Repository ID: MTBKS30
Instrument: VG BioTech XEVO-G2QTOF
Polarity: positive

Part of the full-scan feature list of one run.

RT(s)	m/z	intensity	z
323	441.300	1.5e3	-
325	690.222	1.2e3	-
327	487.193	1.9e3	1
327	466.264	3.7e3	1
328	295.102	3.8e3	1
328	593.168	1.2e3	-
328	494.296	3.2e3	-
328	137.132	3.8e3	1
328	259.084	1.7e3	-
328	273.256	1.2e3	-
328	1152.327	2.7e3	-
328	529.196	2.3e3	-
328	259.081	1.7e3	1
329	666.184	1.7e3	-
329	626.172	3.6e3	-
330	1151.343	7.7e3	-
330	1249.329	3.3e3	-
330	545.202	1.2e4	1
330	510.184	2.1e3	-
330	527.191	4.3e4	1
330	625.159	2.0e4	-
330	666.187	2.5e3	-
330	1153.346	2.0e3	-
331	568.219	1.2e3	1
331	1170.355	1.5e3	1
331	626.163	6.6e3	1
331	1249.308	4.0e3	1
331	1152.346	4.9e3	-
331	1169.353	2.6e3	-
332	607.147	3.6e3	-
334	666.194	1.4e3	-
334	1152.348	1.5e3	1
334	607.152	2.8e3	-
334	666.183	1.8e3	-
334	509.181	7.5e3	-
335	510.194	1.6e3	-
335	626.169	2.5e3	-
335	626.258	1.8e3	-
336	672.212	2.4e3	-
336	625.236	1.3e3	-
336	625.255	4.6e3	-
336	626.147	1.2e3	-
337	643.267	1.7e3	-
338	674.227	5.5e3	1
339	967.877	1.4e3	-
340	588.267	1.3e3	-
340	1289.832	3.6e3	1
340	967.625	1.7e3	-
340	1290.166	3.4e3	-
340	1290.499	2.4e3	-
340	967.378	1.2e3	-
340	1289.166	1.5e3	3
341	625.257	2.3e3	-
342	1290.184	1.8e3	-
342	491.170	3.9e3	-
342	509.181	2.7e4	1
342	636.321	5.0e3	1
342	528.196	3.8e3	-
343	527.192	1.3e4	-
343	529.204	2.1e3	-
343	492.172	1.2e3	-
343	544.218	1.7e3	1
346	690.205	1.2e3	-
347	690.221	3.8e3	1
348	597.200	3.1e3	1
349	650.198	1.2e3	-
350	674.227	1.6e3	-
350	1139.379	2.6e3	-
350	1217.326	1.3e3	-
350	1021.370	1.2e3	-
351	485.206	1.5e3	-
351	609.164	5.1e4	-
351	512.199	2.8e3	-
351	1137.363	2.1e4	1
351	1119.352	5.1e3	1
351	1039.393	1.4e3	-
351	610.168	1.7e4	-
351	612.167	1.3e3	-
351	1021.384	1.5e3	-
351	612.176	1.2e3	-
352	497.238	5.0e3	-
352	648.285	1.6e3	-
352	484.205	8.6e3	-
352	249.185	4.1e3	-
352	1140.364	1.8e3	-
352	498.242	1.3e3	-
352	611.167	5.9e3	-
352	483.201	2.9e4	-
352	1139.368	5.2e3	-
352	511.196	9.1e3	-
352	529.207	6.8e3	1
352	650.191	3.1e3	-
353	1217.318	1.4e3	-
354	612.170	1.2e3	1
354	485.210	1.2e3	-
354	530.208	1.3e3	-
354	1120.358	1.7e3	-
355	485.204	1.2e3	-
356	690.222	2.2e3	-
357	203.179	1.8e3	1
